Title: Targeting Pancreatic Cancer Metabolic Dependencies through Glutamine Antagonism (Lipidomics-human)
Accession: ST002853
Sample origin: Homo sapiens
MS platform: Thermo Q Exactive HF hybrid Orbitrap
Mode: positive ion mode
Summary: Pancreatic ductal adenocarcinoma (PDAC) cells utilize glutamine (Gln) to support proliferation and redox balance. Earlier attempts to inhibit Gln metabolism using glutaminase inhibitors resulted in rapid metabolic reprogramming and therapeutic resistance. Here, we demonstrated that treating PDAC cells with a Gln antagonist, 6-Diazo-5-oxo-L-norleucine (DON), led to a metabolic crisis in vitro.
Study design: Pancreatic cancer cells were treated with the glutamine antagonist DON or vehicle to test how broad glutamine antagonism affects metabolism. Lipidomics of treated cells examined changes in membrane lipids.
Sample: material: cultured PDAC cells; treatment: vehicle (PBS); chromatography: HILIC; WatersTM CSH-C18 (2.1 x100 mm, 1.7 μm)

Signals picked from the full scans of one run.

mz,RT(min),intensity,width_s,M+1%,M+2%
102.1032,14.97,2.9e4,15,-,-
484.9753,14.97,2.7e4,45,-,-
273.8980,14.99,3.1e4,30,-,-
121.5318,15.02,2.5e4,17,-,-
339.8695,15.04,1.9e4,50,-,-
138.9881,15.06,2.2e4,51,-,-
238.8887,15.09,2.8e4,48,-,-
121.5301,15.09,2.5e4,40,-,-
217.9412,15.09,1.8e4,19,-,-
205.1549,15.13,2.9e4,22,-,-
121.4861,15.13,2.4e4,7,-,-
188.1158,15.15,7.8e4,14,16,-
206.1522,15.20,3.1e4,18,34,-
131.1181,15.22,3.0e4,23,-,-
212.0408,15.22,2.9e4,11,-,-
203.1721,15.22,2.3e4,11,-,-
77.7770,15.22,2.3e4,11,-,-
138.9891,15.22,1.9e4,11,-,-
77.7535,15.25,2.1e4,37,-,-
98.0098,15.27,1.9e4,24,-,-
212.1519,15.29,3.3e4,21,-,-
125.0382,15.29,2.3e4,331,-,-
121.5067,15.29,1.9e4,11,-,-
234.0772,15.32,6.7e4,164,-,-
124.0414,15.32,1.9e4,91,-,-
203.2767,15.34,2.5e4,21,-,-
122.0716,15.36,1.2e5,30,5,-
144.0480,15.38,3.6e4,30,-,-
250.0380,15.43,7.6e4,19,10,-
77.7755,15.45,2.1e4,15,-,-
203.2750,15.48,2.9e4,15,-,-
124.0760,15.48,1.9e4,44,-,-
180.0447,15.52,1.1e5,297,-,-
140.0214,15.55,6.4e4,490,-,-
97.9747,15.55,2.1e4,43,-,-
121.4848,15.57,2.5e4,12,-,-
121.5292,15.57,2.5e4,8,-,-
77.7530,15.57,2.0e4,11,-,-
424.1015,15.62,5.1e4,13,15,-
144.9515,15.62,1.9e4,40,-,-
203.2760,15.64,2.8e4,65,-,-
203.1722,15.64,2.6e4,25,-,-
121.4859,15.66,2.6e4,29,-,-
77.7766,15.66,2.1e4,6,-,-
121.4859,15.76,2.4e4,14,-,-
143.0110,15.78,3.3e4,531,-,-
121.5309,15.80,2.3e4,20,-,-
121.4864,15.87,2.3e4,18,-,-
203.1705,15.90,2.8e4,24,-,-
138.9884,15.90,2.1e4,57,-,-
121.5297,15.94,2.3e4,14,-,-
77.7758,15.94,2.3e4,8,-,-
77.7535,15.94,2.1e4,13,-,-
598.0673,16.08,3.5e4,15,-,-
405.0089,16.10,7.8e4,15,11,-
422.0355,16.10,2.3e4,18,-,-
77.7768,16.10,2.0e4,6,-,-
603.0229,16.10,1.9e4,15,-,-
77.7771,16.15,2.0e4,19,-,-
212.1515,16.17,3.4e4,56,-,-
175.1444,16.20,3.6e4,21,-,-
77.7780,16.20,2.2e4,6,-,-
77.7547,16.22,1.9e4,15,-,-
77.7560,16.26,1.9e4,11,-,-
121.5319,16.29,2.5e4,17,-,-
141.0511,16.33,3.0e4,353,-,-
203.1721,16.33,2.5e4,30,-,-
121.4882,16.33,2.0e4,18,-,-
124.0414,16.43,1.9e4,26,-,-
164.1283,16.47,2.9e4,23,-,-
142.9483,16.52,2.7e4,218,-,-
121.5298,16.52,2.5e4,23,-,-
218.9844,16.54,7.9e4,254,-,-
198.9058,16.54,2.2e4,241,-,-
121.5289,16.59,2.4e4,8,-,-
121.5072,16.61,1.9e4,14,-,-
214.6472,16.61,1.9e4,18,-,-
73.0769,16.63,4.3e4,39,-,-
77.7542,16.70,1.8e4,14,-,-
369.2492,16.82,5.4e4,21,-,-
185.1287,16.84,1.0e5,18,18,-
155.9820,16.84,1.9e4,440,-,-
77.7753,16.86,2.3e4,7,-,-
177.9577,16.86,2.2e4,90,-,-
77.7532,16.86,2.1e4,18,-,-
121.4843,16.89,2.3e4,8,-,-
77.7759,16.91,2.0e4,13,-,-
97.9748,16.91,1.9e4,57,-,-
239.9321,16.93,2.4e4,233,-,-
217.9504,16.96,5.6e4,244,-,-
236.9526,16.96,2.6e4,261,-,-
179.1286,16.98,4.5e4,24,-,-
357.2493,16.98,3.3e4,24,-,-
212.0408,16.98,2.9e4,71,-,-
77.7766,17.00,2.1e4,36,-,-
121.4850,17.03,2.5e4,22,-,-
152.0919,17.07,3.6e4,54,-,-
77.7537,17.07,2.2e4,14,-,-
304.0662,17.12,8.6e4,13,12,-
367.1342,17.12,6.3e4,15,15,-
